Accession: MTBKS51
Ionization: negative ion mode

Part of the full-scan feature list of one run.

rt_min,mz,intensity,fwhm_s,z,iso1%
8.48,133.917,3.0e0,5,-,-
8.49,160.840,1.1e1,4,-,-
8.49,162.983,8.1e0,9,-,-
8.49,144.915,8.1e0,6,-,-
8.51,122.895,1.1e1,3,-,-
8.51,118.931,9.0e0,5,-,-
8.51,210.816,2.0e0,4,-,-
8.52,117.931,2.1e1,15,-,-
8.52,162.840,1.3e1,6,-,-
8.53,146.943,1.8e1,5,-,-
8.53,154.940,5.1e0,4,-,-
8.53,467.794,3.0e0,4,-,-
8.54,103.918,2.0e1,4,-,-
8.54,170.837,6.1e0,4,-,-
8.55,112.983,8.1e0,7,-,-
8.55,245.803,4.1e0,5,-,-
8.56,101.938,6.1e0,5,-,-
8.57,146.935,1.6e1,7,-,-
8.57,172.867,7.1e0,3,-,-
8.57,119.911,3.0e0,4,-,-
8.57,162.837,1.1e1,3,-,-
8.57,199.853,1.0e1,3,-,-
8.57,118.997,8.1e0,6,-,-
8.57,136.889,7.1e0,3,-,-
8.58,334.793,4.1e0,4,-,-
8.58,272.798,4.1e0,4,-,-
8.58,105.934,3.0e0,8,-,-
8.58,457.832,3.0e0,6,-,-
8.58,365.779,2.0e0,5,-,-
8.59,100.932,2.7e1,15,-,-
8.60,206.974,2.2e1,16,-,-
8.60,103.923,1.2e1,4,-,-
8.60,143.869,5.1e0,4,-,-
8.61,136.895,8.1e0,3,-,-
8.61,205.838,6.1e0,3,-,-
8.62,677.159,3.0e0,4,-,-
8.63,135.903,1.1e1,3,-,-
8.63,129.866,4.1e0,4,-,-
8.63,731.576,3.0e0,4,-,-
8.63,154.898,3.0e0,3,-,-
8.63,125.875,3.0e1,4,-,-
8.63,207.837,1.0e1,6,-,-
8.63,178.975,9.8e0,4,-,-
8.63,195.811,5.1e0,4,-,-
8.63,146.898,4.1e0,4,-,-
8.63,333.853,4.1e0,4,-,-
8.63,806.485,2.0e0,4,-,-
8.64,209.836,4.1e0,7,-,-
8.64,143.943,3.0e0,3,-,-
8.65,190.932,6.1e0,6,-,-
8.65,896.548,2.0e0,3,-,-
8.66,181.907,2.0e0,6,-,-
8.67,137.010,3.6e1,11,-,-
8.67,145.937,1.4e1,6,-,-
8.67,262.855,9.1e0,6,-,-
8.67,172.869,8.5e0,5,-,-
8.67,263.856,8.1e0,4,-,-
8.67,132.913,3.0e0,4,-,-
8.67,188.841,3.0e0,4,-,-
8.68,134.989,9.3e0,2,-,-
8.68,128.876,3.0e0,4,-,-
8.68,103.924,1.0e1,5,-,-
8.68,136.900,9.9e0,5,-,-
8.68,157.874,4.8e0,4,-,-
8.69,125.925,1.3e1,7,-,-
8.69,144.924,1.2e1,5,-,-
8.69,142.898,5.1e0,3,-,-
8.70,127.872,2.9e1,9,-,-
8.70,162.844,1.5e1,6,-,-
8.70,168.986,3.0e0,5,-,-
8.71,542.722,3.0e0,4,-,-
8.72,496.770,4.1e0,2,-,-
8.73,101.928,7.7e0,4,-,-
8.74,162.984,1.6e1,5,-,-
8.74,144.927,1.8e1,6,-,-
8.74,172.833,1.0e1,4,-,-
8.75,159.862,8.2e0,6,-,-
8.75,141.868,7.9e0,4,-,-
8.75,127.936,4.4e0,7,-,-
8.76,160.840,1.2e1,4,-,-
8.76,262.864,9.3e0,5,-,-
8.76,128.928,5.1e0,6,-,-
8.77,207.840,1.0e1,5,-,-
8.77,632.091,2.0e0,5,-,-
8.79,188.907,3.0e0,3,-,-
8.79,162.910,2.0e0,5,-,-
8.79,100.933,2.2e1,4,-,-
8.79,118.994,1.0e1,6,-,-
8.79,179.930,3.0e0,4,-,-
8.79,170.874,2.0e0,4,-,-
8.80,103.924,1.3e1,4,-,-
8.80,290.798,2.0e0,4,-,-
8.81,178.981,1.1e1,6,-,-
8.81,172.866,1.0e1,7,-,-
8.81,172.832,9.1e0,5,-,-
8.82,118.930,9.1e0,4,-,-
8.83,162.838,1.5e1,6,-,-
8.83,136.895,1.0e1,5,-,-
8.83,153.875,7.1e0,9,-,-
8.84,103.919,1.5e1,7,-,-
8.84,118.989,1.1e1,4,-,-
8.84,157.864,7.1e0,8,-,-
8.84,111.937,2.0e0,5,-,-
8.84,817.482,2.0e0,5,-,-
8.85,125.931,1.2e1,5,-,-
8.85,135.905,8.0e0,5,-,-
8.85,775.588,2.0e0,4,-,-
8.85,144.919,1.2e1,4,-,-
8.85,101.938,1.0e1,4,-,-
8.85,130.887,4.1e0,4,-,-
8.86,137.008,3.6e1,6,-,-
8.86,125.875,3.0e1,11,-,-
8.86,123.902,1.2e1,4,-,-
8.86,160.910,6.1e0,3,-,-
8.87,145.931,1.2e1,5,-,-
8.87,134.990,8.1e0,7,-,-
8.87,182.865,4.1e0,4,-,-
8.87,661.638,2.0e0,4,-,-
8.87,817.482,2.0e0,5,-,-
8.88,379.780,4.1e0,3,-,-
8.89,187.861,7.1e0,4,-,-
8.90,163.850,6.1e0,3,-,-
8.90,150.902,5.1e0,5,-,-
8.91,122.898,8.0e0,8,-,-
8.92,118.923,1.5e1,5,-,-
8.92,162.841,1.4e1,4,-,-
8.92,178.980,1.1e1,6,-,-
8.92,187.972,5.1e0,6,-,-
8.93,162.981,8.1e0,3,-,-
8.93,126.932,3.0e0,5,-,-
8.94,102.949,3.1e1,24,-,-
8.95,112.982,5.1e0,3,-,-
8.96,206.974,2.1e1,9,-,-
8.96,117.929,2.4e1,27,-,-
8.96,512.038,1.8e1,4,-,-
8.96,134.985,8.2e0,5,-,-
8.97,103.922,1.2e1,5,-,-
8.97,170.840,6.1e0,8,-,-
8.98,134.894,1.7e1,11,-,-
8.98,676.034,1.2e1,3,-,-
8.99,146.941,1.4e1,6,-,-
9.00,102.951,2.2e1,6,-,-
9.01,174.885,9.7e0,4,-,-
9.01,118.988,6.1e0,5,-,-
9.02,262.860,1.1e1,4,-,-
9.03,141.869,6.1e0,4,-,-
9.04,528.097,1.1e1,2,-,-
9.05,125.872,2.7e1,8,-,-
9.05,134.992,9.1e0,3,-,-
9.06,112.982,8.1e0,7,-,-
9.07,160.848,1.0e1,5,-,-
9.07,183.018,1.3e1,10,-,-
9.07,125.931,1.1e1,4,-,-
9.07,118.989,7.7e0,7,-,-
9.08,103.921,1.1e1,5,-,-
9.09,145.931,1.5e1,7,-,-
9.09,160.843,9.1e0,5,-,-
9.10,100.933,3.4e1,30,-,-
9.10,162.985,1.4e1,14,-,-
9.10,190.924,8.4e0,5,-,-
9.11,102.948,2.9e1,17,-,-
9.11,503.085,6.1e0,3,-,-
9.12,178.978,9.1e0,10,-,-
9.12,123.900,9.1e0,5,-,-
9.13,128.930,5.1e0,5,-,-
9.14,134.899,1.7e1,13,-,-
9.14,173.872,1.7e1,4,-,-
9.14,157.864,8.4e0,9,-,-
9.14,136.887,7.9e0,3,-,-
9.15,127.873,1.6e1,4,-,-
9.15,144.923,1.5e1,3,-,-
9.16,114.934,1.6e1,9,-,-
9.17,103.918,1.3e1,8,-,-
9.18,556.022,9.4e0,3,-,-
9.18,126.884,3.0e0,4,-,-
9.18,221.155,1.9e1,7,-,-
9.18,127.869,1.7e1,15,-,-
9.18,155.871,8.7e0,4,-,-
9.20,117.926,1.9e1,4,-,-
9.20,135.898,9.2e0,10,-,-
9.20,101.944,7.7e0,4,-,-
9.22,118.931,7.6e0,9,-,-
9.23,123.905,8.1e0,3,-,-
9.24,112.984,8.1e0,6,-,-
9.24,521.043,3.0e0,6,-,-
9.26,103.919,1.2e1,4,-,-
9.27,136.893,1.1e1,4,-,-
9.27,216.854,8.1e0,2,-,-
9.28,134.986,1.1e1,6,-,-
9.28,170.833,9.1e0,4,-,-
9.28,206.831,4.1e0,4,-,-
9.29,127.874,2.0e1,5,-,-
9.29,173.869,1.3e1,4,-,-
9.29,118.938,7.8e0,5,-,-
9.29,164.843,7.1e0,4,-,-
9.29,117.929,2.0e1,3,-,-
9.29,134.898,1.8e1,4,-,-
9.29,101.944,8.1e0,3,-,-
9.30,187.980,8.1e0,6,-,-
9.32,197.813,1.3e1,3,-,-
9.32,125.929,1.2e1,4,-,-
9.32,215.875,9.1e0,5,-,-
9.33,293.175,1.1e1,6,-,-
9.33,101.937,1.1e1,2,-,-
9.34,118.995,9.1e0,9,-,-
9.34,205.843,6.1e0,2,-,-
9.34,127.871,1.9e1,5,-,-
9.35,485.285,6.1e0,4,-,-
9.36,556.022,9.1e0,4,-,-
9.36,405.261,9.1e0,6,-,-
9.37,173.867,1.3e1,4,-,-
9.37,183.011,1.0e1,3,-,-
9.38,162.841,1.3e1,4,-,-
9.38,585.026,6.1e0,3,-,-
9.39,100.934,2.1e1,4,-,-
9.39,125.876,2.4e1,11,-,-
9.39,378.778,7.1e0,4,-,-
9.39,123.892,4.9e0,6,-,-
9.40,190.918,6.1e0,4,-,-
9.41,128.929,4.1e0,4,-,-
9.42,127.869,1.8e1,5,-,-
9.42,168.988,1.2e1,5,-,-
9.42,141.869,7.7e0,5,-,-
9.42,113.929,5.1e0,8,-,-
9.43,199.857,1.1e1,7,-,-
9.43,134.985,9.1e0,3,-,-
9.44,159.858,9.1e0,4,-,-
9.44,164.834,4.1e0,5,-,-
9.45,145.929,1.6e1,3,-,-
9.45,368.982,3.7e1,7,-,-
9.45,206.974,1.5e1,6,-,-
9.45,172.864,1.2e1,6,-,-
9.45,293.185,9.1e0,2,-,-
9.46,236.112,1.4e1,6,-,-
9.47,127.873,2.3e1,5,-,-
9.47,229.018,1.0e1,4,-,-
9.47,178.868,4.8e0,4,-,-
9.47,123.882,4.1e0,8,-,-
9.48,168.985,9.1e0,4,-,-
9.49,103.921,1.8e1,28,-,-
9.49,135.906,7.1e0,4,-,-
9.49,126.929,6.1e0,3,-,-
9.49,129.869,5.1e0,3,-,-
9.50,118.990,1.1e1,6,-,-
9.50,206.833,6.1e0,4,-,-
9.50,117.926,2.6e1,5,-,-
9.50,128.927,3.7e0,6,-,-
9.51,151.872,7.2e0,6,-,-
9.51,143.987,3.0e0,6,-,-
9.51,324.752,2.0e0,5,-,-
9.52,117.930,2.5e1,12,-,-
9.52,195.920,5.4e0,2,-,-
9.52,237.104,4.1e0,6,-,-
9.52,162.936,3.0e0,6,-,-
9.53,127.870,2.3e1,8,-,-
9.53,118.926,8.1e0,6,-,-
9.53,161.867,7.1e0,5,-,-
9.53,127.921,4.1e0,6,-,-
9.54,173.873,1.6e1,9,-,-
9.54,162.840,1.4e1,9,-,-
9.54,168.991,1.2e1,6,-,-
9.55,174.878,1.4e1,3,-,-
9.55,153.873,1.0e1,3,-,-
9.56,118.996,7.1e0,5,-,-
9.56,429.785,3.0e0,5,-,-
9.56,146.886,3.0e0,4,-,-
9.57,122.898,9.1e0,4,-,-
9.57,184.896,3.0e0,5,-,-
9.57,319.822,2.0e0,6,-,-
9.58,379.791,4.3e0,3,-,-
9.59,218.864,1.1e1,4,-,-
9.59,130.926,3.0e0,5,-,-
9.60,183.016,1.5e1,10,-,-
9.60,114.935,1.4e1,5,-,-
9.60,187.854,1.0e1,7,-,-
9.60,184.861,6.1e0,3,-,-
9.60,126.884,2.0e0,3,-,-
9.61,981.485,2.0e0,3,-,-
9.61,219.863,4.1e0,4,-,-
9.61,249.151,3.0e0,4,-,-
9.62,344.866,4.1e0,6,-,-
9.62,429.785,3.0e0,5,-,-
9.63,145.927,1.3e1,7,-,-
9.63,174.874,1.2e1,4,-,-
9.64,101.942,1.2e1,3,-,-
9.64,199.851,1.1e1,7,-,-
9.64,129.865,5.1e0,4,-,-
9.65,102.948,3.1e1,21,-,-
9.65,162.840,1.5e1,6,-,-
9.65,126.935,4.1e0,3,-,-
9.66,144.922,1.2e1,6,-,-
9.66,170.849,6.0e0,4,-,-
9.66,150.912,4.1e0,3,-,-
9.66,695.659,2.0e0,4,-,-
9.67,160.844,1.9e1,4,-,-
9.67,100.934,3.0e1,23,-,-
9.67,112.987,1.1e1,6,-,-
9.67,216.865,7.1e0,3,-,-
9.68,197.813,1.5e1,3,-,-
9.69,168.839,8.1e0,5,-,-
9.70,207.837,1.1e1,6,-,-
9.70,122.895,8.1e0,3,-,-
9.70,112.982,4.1e0,4,-,-
9.70,153.879,4.1e0,3,-,-
9.71,141.869,9.1e0,7,-,-
9.72,127.871,2.4e1,4,-,-
9.72,159.876,1.3e1,4,-,-
9.72,118.928,8.4e0,5,-,-
9.74,306.734,3.0e0,3,-,-
9.74,254.908,2.0e0,3,-,-
9.76,1072.242,3.0e0,4,-,-
9.77,172.831,1.0e1,8,-,-
9.78,162.987,1.6e1,4,-,-
9.78,134.988,1.0e1,4,-,-
9.78,168.984,6.8e0,6,-,-
9.78,146.939,1.6e1,11,-,-
9.78,123.907,6.1e0,4,-,-
9.78,210.836,3.0e0,3,-,-
9.79,174.878,1.2e1,5,-,-
9.79,165.843,3.0e0,4,-,-
9.80,137.008,3.8e1,13,-,-
9.80,125.873,3.2e1,4,-,-
9.80,125.933,1.2e1,6,-,-
9.80,187.853,8.6e0,5,-,-
9.80,253.831,3.0e0,4,-,-
9.81,190.934,4.1e0,4,-,-
9.82,144.924,1.7e1,6,-,-
9.82,206.974,1.5e1,7,-,-
9.82,170.835,1.3e1,3,-,-
9.83,368.979,2.8e1,6,-,-
9.84,127.872,1.9e1,3,-,-
9.84,584.180,1.2e1,4,-,-
9.85,197.806,1.4e1,5,-,-
9.85,183.013,1.2e1,4,-,-
9.85,153.873,8.5e0,7,-,-
9.86,143.866,5.1e0,5,-,-
9.87,531.281,3.7e1,4,-,-
9.87,485.276,3.5e1,6,-,-
9.88,117.930,3.2e1,29,-,-
9.88,103.920,1.7e1,3,-,-
9.88,114.934,1.5e1,4,-,-
9.88,162.985,1.0e1,6,-,-
9.88,174.829,4.9e0,6,-,-
9.89,160.843,1.8e1,10,-,-
9.89,112.982,5.1e0,3,-,-
9.89,100.932,2.7e1,6,-,-
9.89,145.930,1.7e1,8,-,-
9.89,532.290,1.5e1,7,-,-
9.89,188.853,4.1e0,6,-,-
9.91,125.933,1.4e1,5,-,-
9.91,178.980,9.8e0,5,-,-
9.92,136.895,1.6e1,5,-,-
9.92,339.212,1.2e1,6,-,-
9.93,141.868,1.2e1,7,-,-
9.93,167.877,6.1e0,5,-,-
9.93,734.582,4.1e0,4,-,-
9.94,126.938,3.0e0,5,-,-
9.94,125.875,3.7e1,22,-,-
9.94,531.286,3.5e1,5,-,-
9.94,206.978,1.5e1,5,-,-
9.94,207.838,1.3e1,4,-,-
9.94,163.873,9.5e0,4,-,-
9.96,127.869,2.0e1,5,-,-
9.96,170.872,6.1e0,4,-,-
9.96,187.845,4.1e0,4,-,-
9.97,486.294,1.3e1,4,-,-
9.98,103.918,1.6e1,6,-,-
9.98,159.869,9.8e0,10,-,-
9.98,155.862,5.1e0,4,-,-
9.98,165.849,3.0e0,9,-,-
9.99,162.844,1.9e1,4,-,-
10.00,125.928,1.7e1,6,-,-
10.00,199.807,8.2e0,4,-,-
10.01,183.016,1.5e1,10,-,-
10.01,197.813,1.4e1,4,-,-
10.03,135.902,1.1e1,4,-,-
10.04,339.199,1.1e1,6,-,-
10.05,486.281,1.2e1,5,-,-
10.05,199.855,1.4e1,5,-,-
10.05,723.357,5.1e0,4,-,-
10.06,677.357,6.1e0,4,-,-
10.08,205.839,1.1e1,8,-,-
10.08,197.853,5.9e0,5,-,-
10.09,721.369,3.8e1,19,-,-
10.09,287.773,5.1e0,4,-,-
10.10,649.311,1.2e1,6,-,-
10.11,146.942,1.5e1,7,-,-
10.11,112.980,9.1e0,4,-,-
10.11,102.949,2.8e1,46,-,-
10.11,117.927,2.5e1,8,-,-
10.11,168.840,1.1e1,6,-,-
10.11,711.355,8.1e0,5,-,-
10.12,485.284,2.0e1,5,-,-
10.12,103.920,1.4e1,9,-,-
10.12,216.843,6.3e0,3,-,-
10.12,344.856,4.1e0,4,-,-
10.13,100.933,3.1e1,12,-,-
10.13,125.930,1.5e1,4,-,-
10.13,195.815,1.3e1,6,-,-
10.13,723.369,9.1e0,3,-,-
